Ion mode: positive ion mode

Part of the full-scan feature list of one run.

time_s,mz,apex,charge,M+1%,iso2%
1060,650.643,8.4e1,-,-,-
1060,590.555,7.8e1,-,-,-
1060,550.532,7.1e1,-,-,-
1060,646.626,7.7e1,-,-,-
1060,662.647,7.7e1,-,-,-
1060,674.648,6.6e1,-,-,-
1061,606.596,1.1e2,-,-,-
1061,624.632,7.3e1,-,-,-
1061,605.573,6.4e1,-,-,-
1061,540.548,6.0e1,-,-,-
1061,614.549,5.7e1,-,-,-
1062,566.565,8.6e1,-,-,-
1062,676.662,8.1e1,-,-,-
1062,622.619,9.3e1,-,-,-
1062,648.635,8.7e1,-,-,-
1062,590.564,8.4e1,-,-,-
1062,568.574,7.6e1,-,-,-
1062,576.547,7.5e1,-,-,-
1062,652.668,6.4e1,-,-,-
1063,636.641,8.2e1,-,-,-
1063,619.581,7.2e1,-,-,-
1063,660.643,6.7e1,-,-,-
1063,536.510,6.3e1,-,-,-
1063,666.687,5.4e1,-,-,-
1063,604.577,9.1e1,-,-,-
1063,596.608,9.0e1,-,-,-
1063,648.646,8.8e1,-,-,-
1063,564.552,7.6e1,-,-,-
1063,552.551,7.3e1,-,-,-
1064,608.608,9.9e1,1,54,-
1064,580.575,9.0e1,-,-,-
1064,577.544,6.7e1,-,-,-
1064,591.562,6.5e1,-,-,-
1064,538.533,6.5e1,-,-,-
1064,610.621,7.5e1,-,-,-
1064,602.561,7.2e1,-,-,-
1064,692.690,6.5e1,-,-,-
1064,623.629,5.9e1,-,-,-
1064,579.563,5.7e1,-,-,-
1065,618.588,7.9e1,-,-,-
1065,582.596,7.4e1,-,-,-
1065,631.586,5.7e1,-,-,-
1065,620.607,1.1e2,-,-,-
1065,646.618,8.5e1,-,-,-
1065,650.655,8.1e1,-,-,-
1065,579.553,7.0e1,-,-,-
1065,616.578,6.5e1,-,-,-
1065,603.562,6.0e1,-,-,-
1065,619.593,5.9e1,-,-,-
1066,652.662,6.8e1,-,-,-
1066,624.632,6.8e1,-,-,-
1066,688.670,5.8e1,-,-,-
1067,595.592,6.0e1,-,-,-
1068,144.979,4.5e2,-,-,-
1068,146.980,2.5e2,-,-,-
1068,103.957,1.5e2,-,-,-
1068,621.603,6.0e1,-,-,-
1068,658.629,5.7e1,-,-,-
1068,486.828,9.0e1,-,-,-
1069,453.785,9.0e2,-,-,-
1069,451.793,2.3e2,-,-,-
1069,484.826,5.8e1,-,-,-
1069,151.952,1.9e2,-,-,-
1069,115.967,1.3e2,-,-,-
1069,102.510,9.0e1,-,-,-
1069,462.823,7.5e1,-,-,-
1069,190.984,6.4e1,-,-,-
1069,373.803,5.7e1,-,-,-
1069,117.961,5.7e1,-,-,-
1070,303.886,1.5e2,-,-,-
1070,256.914,7.1e1,-,-,-
1070,272.884,5.7e1,-,-,-
1070,243.886,1.7e2,1,27,-
1071,242.888,1.3e2,-,-,-
1071,111.984,8.7e1,-,-,-
1071,274.863,7.7e1,-,-,-
1072,241.884,4.7e2,-,-,-
1073,282.913,1.1e2,-,-,-
1073,254.917,7.9e1,-,-,-
1073,239.891,7.1e1,-,-,-
1074,172.958,8.8e1,-,-,-
1074,131.933,8.8e1,-,-,-
1074,341.807,5.8e1,-,-,-
1075,128.953,2.0e2,-,-,-
1075,112.961,6.2e1,-,-,-
1075,201.009,6.0e1,-,-,-
1075,156.970,5.5e1,-,-,-
1076,169.981,7.0e1,-,-,-
1076,158.961,4.8e2,-,-,-
1076,110.018,2.3e2,-,-,-
1076,112.018,5.4e1,-,-,-
1077,130.967,2.6e2,-,-,-
1077,182.984,2.1e2,-,-,-
1077,453.789,7.0e1,-,-,-
1077,147.969,7.0e1,-,-,-
1078,154.992,1.9e2,-,-,-
1078,111.978,1.3e2,-,-,-
1078,142.965,7.1e1,-,-,-
1078,171.995,7.0e1,-,-,-
1078,114.967,6.4e1,-,-,-
